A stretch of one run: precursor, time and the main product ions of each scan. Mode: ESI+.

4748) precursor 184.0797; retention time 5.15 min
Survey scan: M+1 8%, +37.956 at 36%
125.0019=1000
86.0964=917
83.0041=510
98.9889=470
111.0071=470
71.0762=376
45.0326=188
60.0828=188
101.0112=188
101.9782=188
104.1153=188
184.0796=188
56.0493=94
58.0641=94
59.0621=94
70.0715=94
73.8878=94
77.0423=94
93.0637=94
94.0383=94
95.0467=94
110.0703=94

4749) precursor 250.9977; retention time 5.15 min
223.9836=1000
176.8847=517
196.9680=414
59.0546=103
98.9861=103
116.0728=103
124.9987=103
151.0848=103
188.1152=103
194.8652=103
206.0385=103
216.1161=103
46.0235=89
50.9130=89
51.9876=89
54.9771=89
56.0514=89
163.8430=89
164.0068=89
167.0861=89
170.0970=89
172.0970=89

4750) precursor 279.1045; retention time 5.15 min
149.0258=1000
279.1023=309
57.0714=190
201.0540=141
178.8790=74
158.0664=36

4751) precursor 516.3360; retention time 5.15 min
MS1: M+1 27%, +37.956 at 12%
516.3367=1000
417.2600=217
253.1795=52
176.8809=41
257.1756=41
149.0275=31
201.0520=31
225.1292=31
370.2519=31
399.2551=31
498.2977=31
86.1003=21
178.8752=21
197.1337=21
243.1444=21
279.1047=21
381.2466=21
382.2350=21
57.0703=10
111.0974=10
112.0877=10
148.1299=10

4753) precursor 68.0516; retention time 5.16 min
42.0333=1000
51.3280=1000
53.1604=1000
55.2400=1000
59.5990=1000
43.0563=857
45.9682=857
48.0727=857
49.0117=857
49.9141=857
51.0655=857
52.0687=857
52.8902=857
53.2978=857
53.6966=857
54.1652=857
54.6202=857
55.0490=857
55.5883=857
55.7876=857
55.9588=857
56.5924=857

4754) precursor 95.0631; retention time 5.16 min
68.0510=1000
54.0370=400
41.0415=200
42.0105=200
51.0264=200
55.0448=200
77.0386=200
95.0645=200
40.0180=171
52.9199=171
56.0356=171
58.9789=171
60.9201=171
61.0430=171
69.8810=171
71.0027=171
71.9771=171
74.9802=171
79.9935=171
83.8860=171
86.0207=171
92.0064=171

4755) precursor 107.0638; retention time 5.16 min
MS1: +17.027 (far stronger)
77.0398=1000
80.0513=1000
41.9149=857
45.0099=857
45.9873=857
49.0737=857
54.9698=857
59.0178=857
64.0516=857
65.9323=857
66.0384=857
66.9403=857
68.0498=857
70.0608=857
70.9577=857
72.0176=857
85.9620=857
87.9566=857
91.8703=857
92.8793=857
94.0845=857
94.9261=857

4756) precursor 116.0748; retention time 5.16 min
70.0679=1000

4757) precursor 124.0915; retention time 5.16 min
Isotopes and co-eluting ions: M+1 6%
42.0351=1000
70.0667=727
95.0617=258
68.0510=171
56.0503=42
82.0555=42
109.0669=42
67.0461=33

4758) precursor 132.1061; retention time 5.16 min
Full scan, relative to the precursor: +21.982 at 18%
86.0989=1000
44.0496=733
62.9306=695
69.0704=590
41.0415=395
43.0545=237
82.0504=158
95.0631=158
109.0669=158
42.0360=79
45.0335=79
55.0563=79
56.0556=79
57.0384=79
58.0672=79
62.0685=79
73.0638=79
79.0686=79
87.0456=79
107.0684=79
111.8675=79
117.0590=79

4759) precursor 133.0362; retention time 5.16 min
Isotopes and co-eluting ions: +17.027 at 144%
61.0112=1000
70.0679=1000
44.0505=667
41.0406=333
46.9963=333
62.9173=333
64.9296=333
66.9529=333
72.0057=333
85.0135=333
86.1002=333
87.0312=333
42.0360=286
42.9153=286
43.0185=286
44.9797=286
46.0530=286
57.9891=286
58.9951=286
59.9554=286
65.0565=286
67.9560=286

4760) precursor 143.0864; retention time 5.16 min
97.0797=1000
70.0702=500
41.0397=250
42.0342=250
44.0515=250
55.0333=250
57.8960=250
60.9563=250
61.9213=250
84.9124=250
86.9145=250
115.1178=250
43.0167=214
45.9587=214
51.9025=214
52.9925=214
53.9420=214
54.8979=214
56.0535=214
57.0596=214
58.0523=214
65.0950=214

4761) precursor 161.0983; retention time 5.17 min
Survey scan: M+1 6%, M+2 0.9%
74.0618=1000
42.0351=877
56.0503=787
57.0352=195
71.0631=170
98.0639=132
100.0403=131
76.0426=108
102.0562=105
43.0167=98
99.0587=84
117.0696=64
72.0474=59
58.0672=47
70.0667=47
84.0470=47
82.0656=35
97.0797=35
120.0597=35

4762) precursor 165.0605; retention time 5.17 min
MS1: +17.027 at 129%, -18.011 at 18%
82.9989=1000
111.0085=514
77.0410=111
95.0562=111
102.0591=111
56.0514=74
57.0363=74
91.0571=74
101.0083=74
119.0547=74
120.0459=74
59.0491=37
72.0438=37
74.0654=37
88.0661=37
97.0811=37
98.0612=37
103.0995=37
107.0640=37
109.0435=37
121.0380=37
123.0501=37

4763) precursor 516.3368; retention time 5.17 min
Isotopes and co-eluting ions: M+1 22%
516.3362=1000
417.2654=153
399.2491=40
86.1015=27
225.1290=22
253.1815=19
257.1731=19
498.3223=16
115.0906=12
175.1226=12
370.2651=12
70.0667=8
111.0085=8
158.1016=8
176.8845=8
178.8713=8
215.1439=8
371.2501=8
387.2932=8
457.2842=8
514.7407=8

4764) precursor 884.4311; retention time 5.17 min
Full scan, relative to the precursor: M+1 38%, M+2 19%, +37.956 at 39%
516.3235=1000
884.4337=380
417.2740=187
86.1002=60
253.1726=60
257.1799=60
399.2576=60
498.3349=60
691.0797=60
87.9131=30
126.9229=30
127.0718=30
168.9021=30
169.1030=30
176.8845=30
178.8788=30
213.1059=30
220.2260=30
226.1254=30
227.7450=30
271.7206=30
332.2196=30

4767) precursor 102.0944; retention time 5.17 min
58.0662=1000
43.0554=185
41.0415=139
42.0361=139
102.0932=139
46.9972=93
56.0514=93
59.0772=93
71.9532=46
74.0146=46
44.0487=40
44.9826=40
46.0283=40
49.8973=40
54.0360=40
54.9854=40
56.9493=40
57.0575=40
60.0479=40
61.0288=40
62.0895=40
67.0553=40

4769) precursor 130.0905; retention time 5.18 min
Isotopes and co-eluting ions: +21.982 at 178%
70.0667=1000
55.0542=118
72.0844=106
41.0406=58
57.0586=58
56.0472=38
58.0683=38
67.0588=38
68.0487=38
71.0548=38

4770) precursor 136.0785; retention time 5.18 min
119.0364=1000
91.0545=468
109.0112=174
65.0418=130
67.0289=130
77.0386=130
92.0253=130
70.0632=87
94.0478=87
44.0720=43
55.0323=43
56.0493=43
63.0232=43
90.0435=43
107.0582=43
108.0435=43
116.0939=43
132.0368=43
40.0189=37
42.0388=37
43.0342=37
48.0377=37

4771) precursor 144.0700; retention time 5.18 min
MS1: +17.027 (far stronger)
119.0410=1000
55.0573=500
56.0524=500
70.0644=500
81.9448=500
83.9955=500
98.0988=500
102.9712=500
104.0507=500
126.0442=500
129.1652=500
136.0754=500
44.0515=428
44.9722=428
50.9993=428
52.9639=428
57.0331=428
58.0673=428
58.9790=428
65.0395=428
68.9478=428
69.9562=428

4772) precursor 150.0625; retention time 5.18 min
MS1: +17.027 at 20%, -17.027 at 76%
61.0112=1000
56.0514=731
87.0299=66
65.0406=53
74.0267=53
76.0034=39
105.0062=39

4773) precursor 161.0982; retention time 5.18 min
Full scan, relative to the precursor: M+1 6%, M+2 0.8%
42.0342=1000
74.0606=769
56.0503=747
71.0631=337
98.0626=130
76.0439=129
99.0588=128
72.0462=127
57.0363=125
43.0185=120
58.0651=97
70.0667=94
102.0591=89
117.0712=71
100.0431=64

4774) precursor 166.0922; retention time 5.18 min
120.0828=1000
103.0553=455
94.0696=188
121.0937=110
84.0032=103
93.0731=82
71.0631=62
77.0435=62
79.0548=62
166.0902=62
42.9863=41
56.0503=41
91.0585=41
92.0603=41
124.0499=41
134.0615=41
151.0674=41

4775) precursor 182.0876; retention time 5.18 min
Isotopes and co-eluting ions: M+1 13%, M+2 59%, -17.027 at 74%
91.0558=1000
119.0517=525
123.0486=425
136.0786=385
95.0522=342
77.0398=67
98.9777=63
107.0509=51
109.0670=39
99.9827=31
103.0568=31
118.0723=31
147.0491=31

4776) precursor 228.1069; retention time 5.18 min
110.0761=1000
111.0574=198
91.0545=158
136.0803=158
156.0760=158
95.0508=119
65.0406=79
84.0831=79
85.0822=79
118.0723=79
50.9902=40
53.0386=40
72.0785=40
73.0277=40
82.0669=40
83.0604=40
93.0406=40
98.9805=40
99.9841=40
107.0597=40
112.0578=40
117.0347=40

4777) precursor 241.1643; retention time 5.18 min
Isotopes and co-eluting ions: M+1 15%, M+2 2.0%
98.9777=1000
241.1651=731
58.0673=185
128.1148=106
196.1049=100
84.0844=62
98.1016=47
178.8845=47
54.9875=31
70.0691=31
71.9532=31
94.9303=31
100.1148=31
149.0412=31
196.9738=31

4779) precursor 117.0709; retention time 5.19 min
42.0361=1000
71.0679=438
70.0691=56
72.0701=54

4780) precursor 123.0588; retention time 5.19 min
42.0342=1000
80.0513=458
78.0348=169
41.0280=119
123.0579=105
53.0416=84
71.0702=84
77.0410=84
82.0555=42
106.0312=42

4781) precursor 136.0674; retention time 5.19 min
119.0379=1000
91.0558=441
136.0688=420
92.0280=103
65.0202=78
67.0323=78
94.0423=78
109.0567=78
82.0427=52
107.0480=52

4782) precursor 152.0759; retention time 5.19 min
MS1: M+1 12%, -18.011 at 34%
107.0771=1000
134.0648=589
56.0524=442
63.0121=442
59.0556=295
77.0435=295
79.0586=295
106.0703=295
119.0364=295
124.0796=295
152.0761=295
65.0531=147
80.0476=147
81.0592=147
92.0320=147
94.0423=147
136.0688=147
137.0394=147
40.9902=126
43.0185=126
45.0543=126
48.9468=126

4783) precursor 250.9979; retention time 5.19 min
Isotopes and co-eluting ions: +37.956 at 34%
223.9834=1000
196.9738=532
216.1201=532
176.8846=425
188.1286=319
59.0513=213
94.9303=213
62.9251=106
72.0820=106
73.0169=106
98.0348=106
122.1026=106
155.0244=106
160.8775=106
160.9898=106
167.9209=106
173.9362=106
187.0891=106
220.7519=106
221.0757=106
230.8499=106
167.1514=91

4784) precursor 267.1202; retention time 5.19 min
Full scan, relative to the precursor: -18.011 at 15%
110.0747=1000
84.0457=256
156.0831=256
176.0855=256
221.1154=256
83.0617=128
98.9846=128
204.0842=128
70.0103=64
75.9471=64
80.0325=64
95.0618=64
122.0762=64
134.9792=64
163.0901=64
166.0685=64
176.8808=64
190.0882=64
194.0772=64
203.0296=64
209.0835=64
216.1201=64

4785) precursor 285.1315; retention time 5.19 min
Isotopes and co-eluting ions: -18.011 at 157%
110.0732=1000
60.0469=423
156.0831=423
70.0667=282
163.1062=282
224.0003=282
63.0812=141
83.9736=141
95.0467=141
112.0415=141
113.1360=141
120.8618=141
122.8631=141
136.0590=141
157.0326=141
171.0881=141
176.0892=141
207.0604=141
211.0777=141
211.9279=141
232.1115=141
244.3027=141

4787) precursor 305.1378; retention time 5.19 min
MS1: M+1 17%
150.0603=1000
270.0968=997
110.0732=577
112.0935=577
199.0979=577
226.1128=577
232.1136=577
95.0631=433
124.0796=433
156.0848=433
200.0886=433
243.1333=433
288.1001=433
40.9614=289
83.0579=289
123.0720=289
140.0766=289
152.0796=289
242.1110=289
244.1116=289
261.1528=289
305.1332=289

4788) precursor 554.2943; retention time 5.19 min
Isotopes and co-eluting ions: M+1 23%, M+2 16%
554.2994=1000
437.2119=296
358.8427=165
395.1963=165
536.2701=110
112.0906=55
150.0569=55
176.8733=55
183.7802=55
212.8311=55
224.0928=55
243.0785=55
253.2174=55
273.7142=55
355.0882=55
362.8364=55
374.8033=55
377.1714=55
400.7586=55
433.0169=55
455.2100=55
471.2924=55

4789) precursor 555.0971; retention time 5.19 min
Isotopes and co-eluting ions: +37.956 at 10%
555.0905=1000
438.2145=243
395.1907=162
437.2148=162
96.0523=81
113.9777=81
128.9912=81
143.0143=81
155.1539=81
257.2385=81
339.1848=81
355.0855=81
358.8400=81
394.8778=81
452.9012=81
459.2971=81
470.4294=81
533.9944=81
340.8122=70
343.7086=70
393.8675=70
402.6938=70

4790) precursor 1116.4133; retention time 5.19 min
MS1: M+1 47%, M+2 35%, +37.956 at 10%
1116.4246=1000
555.0971=62
265.7285=31
310.1123=31
329.4079=31
457.2573=31
484.0946=31
485.5180=31
550.9593=31
555.2825=31
588.9443=31
665.2320=31
672.4940=31
696.0060=31
710.6534=31
722.0920=31
773.8767=31
800.8690=31
834.5687=31
849.1462=31
865.5236=31
867.7991=31

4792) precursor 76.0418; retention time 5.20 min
58.0672=1000
42.0360=93
60.0457=93
43.0452=47
44.0533=47
45.0353=47
58.3717=47

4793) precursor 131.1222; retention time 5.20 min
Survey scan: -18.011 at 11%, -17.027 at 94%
72.0831=1000
43.0184=192
55.0562=90
60.0468=61
114.0946=58

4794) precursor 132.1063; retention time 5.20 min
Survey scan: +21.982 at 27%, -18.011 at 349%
44.0505=1000
86.0988=793
43.0553=385
69.0703=307
41.0406=277
62.9294=277
72.0819=277
73.0865=277
57.0574=221
56.0524=166
58.0640=111
53.0006=55
55.0583=55
68.0521=55
92.0683=55
122.9642=55
45.0372=47
45.9758=47
48.9841=47
53.9110=47
58.9994=47
59.9923=47

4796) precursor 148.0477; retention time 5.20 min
74.0061=1000
46.9953=265
102.0021=223
88.0238=177
120.0180=67
44.9835=40
58.0682=40
64.9306=40
85.0665=40

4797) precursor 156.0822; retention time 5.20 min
110.0745=1000
83.0629=516
93.0485=512
56.0534=127
82.0566=127
96.0562=95
56.9672=64
74.0085=64
85.0769=64
95.0671=64
41.0388=32
42.9982=32
55.9388=32
58.0629=32
67.0288=32
68.0474=32
70.0678=32
72.0843=32
81.0553=32
84.0830=32
88.0172=32
102.0021=32

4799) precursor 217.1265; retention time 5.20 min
70.0666=1000

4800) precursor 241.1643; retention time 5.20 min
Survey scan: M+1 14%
98.9775=1000
241.1647=885
70.0654=146
58.0661=101
84.0830=95
196.1066=71
128.1178=43

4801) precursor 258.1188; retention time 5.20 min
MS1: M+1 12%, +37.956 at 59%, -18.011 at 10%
84.0469=1000
98.9789=763
130.0530=401
241.1647=240
104.1108=160
180.0383=160
41.0388=80
45.0334=80
60.0435=80
72.9448=80
86.1053=80
101.0746=80
110.9240=80
125.0048=80
133.1030=80
154.9437=80
164.0028=80
166.1443=80
184.0792=80
223.1447=80
245.0564=80
46.0644=69

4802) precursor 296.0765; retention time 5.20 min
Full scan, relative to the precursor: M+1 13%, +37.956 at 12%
46.0644=1000
41.9067=333
71.0523=333
84.0443=333
105.0953=333
122.0651=333
137.0984=333
149.0272=333
150.0583=333
174.0620=333
175.1242=333
180.1043=333
208.0927=333
223.9936=333
230.2372=333
42.0642=286
43.9843=286
211.9051=286
212.9498=286
213.1692=286
215.1993=286
220.0338=286

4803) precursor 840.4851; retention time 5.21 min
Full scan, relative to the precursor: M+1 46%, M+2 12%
840.4769=1000
592.6428=171
709.3715=171
437.9079=114
54.0091=57
81.8887=57
112.0547=57
120.0873=57
176.8749=57
201.9773=57
253.1924=57
281.9734=57
295.2955=57
304.8186=57
322.8014=57
344.2867=57
467.2244=57
474.6568=57
535.4820=57
594.6254=57
596.2921=57
610.6364=57

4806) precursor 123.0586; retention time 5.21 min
42.0351=1000
80.0525=803
41.0271=514
78.0359=479
53.0395=146
123.0577=146
82.0541=87
40.0180=58
77.0471=58

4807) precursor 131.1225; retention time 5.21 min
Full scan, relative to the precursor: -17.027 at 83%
72.0831=1000
43.0184=175
55.0552=85
60.0457=74
114.0946=32

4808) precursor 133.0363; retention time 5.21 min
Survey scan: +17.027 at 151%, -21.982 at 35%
72.0855=1000
44.9816=400
61.0166=400
87.0271=400
41.0397=200
42.0369=200
44.0570=200
55.0572=200
57.0235=200
64.9295=200
70.0678=200
74.0532=200
77.0409=200
88.0211=200
114.0976=200
121.0904=200
40.9191=171
41.9113=171
47.0675=171
49.0156=171
53.0375=171
58.9951=171

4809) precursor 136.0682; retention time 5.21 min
119.0377=1000
136.0670=322
91.0584=297
94.0449=118
92.0305=93
109.0521=93
67.0322=56
65.0145=37
82.0464=37
107.0508=37

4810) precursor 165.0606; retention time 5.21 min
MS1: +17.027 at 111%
83.0014=1000
111.0083=341
95.0506=110
101.0110=110
119.0546=110
77.0385=83
124.0293=83
91.0570=55
92.0508=55
120.0488=55
136.0637=55

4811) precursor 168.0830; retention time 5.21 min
95.0616=1000
68.0497=212
107.0624=137
109.0668=132
97.0796=95
124.0904=87
82.0566=64
83.0629=46

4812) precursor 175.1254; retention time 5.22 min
70.0654=1000
60.0577=110
95.0643=110
116.0786=66
132.0511=66
58.9961=44
68.0532=44
71.0559=44
80.0525=44
84.0817=44
88.0224=44
112.0904=44
124.0904=44

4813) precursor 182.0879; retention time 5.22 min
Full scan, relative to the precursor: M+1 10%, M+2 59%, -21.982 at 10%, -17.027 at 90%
91.0570=1000
123.0453=412
119.0530=371
95.0520=354
136.0801=284
98.9775=75
77.0397=53
118.0691=34
107.0537=32

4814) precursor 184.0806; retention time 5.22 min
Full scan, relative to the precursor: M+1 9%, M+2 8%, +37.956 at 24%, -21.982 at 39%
86.0988=1000
98.9873=810
125.0048=773
111.0083=285
71.0725=252
83.0001=206
60.0816=166
91.0570=166
119.0530=133
136.0784=133
95.0506=100
101.0138=100
123.0453=100
45.0353=66
53.9709=66
58.0650=66
97.0519=66
104.1165=66
109.0624=66
124.0262=66
138.0875=66
184.0792=66

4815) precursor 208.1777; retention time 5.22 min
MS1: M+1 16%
208.1799=1000
193.1539=303
192.1415=112
123.0733=75
59.0566=37
70.0302=37
73.0324=37
83.0027=37
85.0004=37
86.1001=37
125.0111=37
163.0234=37
165.1152=37
178.1313=37
187.1984=37
204.2606=37
41.9349=32
42.9355=32
129.9617=32
130.9247=32
132.8453=32
133.1549=32

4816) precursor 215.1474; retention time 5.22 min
72.0831=1000
98.9803=85
215.1457=85
70.0666=64
128.0716=64
208.1738=64
58.0682=42
98.0680=42
112.0800=42
193.1578=42

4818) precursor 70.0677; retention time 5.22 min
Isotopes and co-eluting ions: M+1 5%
70.0678=1000
41.0388=114
43.0563=114
44.0514=114
68.0498=114
42.6001=57
54.0184=57
42.0342=49
43.9396=49
47.0762=49
47.9383=49
48.9055=49
50.9731=49
51.8478=49
51.9743=49
52.6217=49
52.7350=49
53.0395=49
55.4302=49
55.7928=49
55.9956=49
56.3695=49

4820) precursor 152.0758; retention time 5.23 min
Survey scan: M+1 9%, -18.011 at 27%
107.0756=1000
56.0492=800
63.0086=800
134.0663=800
152.0777=600
46.9760=400
79.0548=400
80.0500=400
98.9776=400
106.0716=400
53.0395=200
54.9895=200
59.0512=200
60.9925=200
62.0529=200
77.0447=200
81.0553=200
92.0454=200
102.0590=200
110.0406=200
136.0261=200
40.9632=171

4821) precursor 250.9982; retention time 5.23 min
223.9811=1000
196.9716=285
176.8844=129
136.0670=86
188.1264=86
206.1552=86
216.1219=86
94.9315=43
109.1094=43
118.9719=43
132.8859=43
149.0256=43
169.1120=43
198.0738=43
233.1509=43
250.9991=43
167.9881=37
171.9014=37
172.0931=37
173.8101=37
179.9894=37
180.1252=37

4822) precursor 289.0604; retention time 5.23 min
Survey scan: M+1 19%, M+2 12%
186.0274=1000
243.0498=732
140.0216=585
158.0291=439
86.0988=293
112.0250=293
116.0196=293
157.1188=293
176.1319=293
197.0466=293
214.0259=293
68.0533=146
90.0074=146
123.0952=146
142.0377=146
163.0684=146
168.0118=146
175.1243=146
188.0127=146
188.1284=146
215.0489=146
223.9916=146

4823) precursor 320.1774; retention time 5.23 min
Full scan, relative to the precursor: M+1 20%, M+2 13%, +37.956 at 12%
130.0899=1000
147.1137=762
84.0856=580
129.1076=464
146.0740=464
61.0112=348
104.0563=348
56.0545=232
98.0625=232
174.0566=232
243.0498=232
101.1057=116
116.1529=116
120.8385=116
142.0745=116
160.9005=116
161.9057=116
177.9101=116
186.0312=116
261.1344=116
303.1673=116
211.7825=99

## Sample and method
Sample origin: Homo sapiens
Instrument: ABI Sciex 6600 TripleTOF
Preparation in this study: Cells extracted with acetonitrile:methanol:water 2:2:1 with labeled internal standards, homogenized, sonicated, dried, reconstituted in 50% acetonitrile; HILIC (BEH Amide) UPLC with TripleTOF 6600 IDA, positive mode.
Study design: Untargeted metabolomics of MCF-7 breast cancer cells comparing control cells with YEATS4 knockdown cells. The study tests how this histone crotonylation reader affects fatty acid metabolism. Pooled QC samples were also run.
Strain: MCF-7
Genotype: YEATS6 knockdown
Material: breast cancer cells
Project: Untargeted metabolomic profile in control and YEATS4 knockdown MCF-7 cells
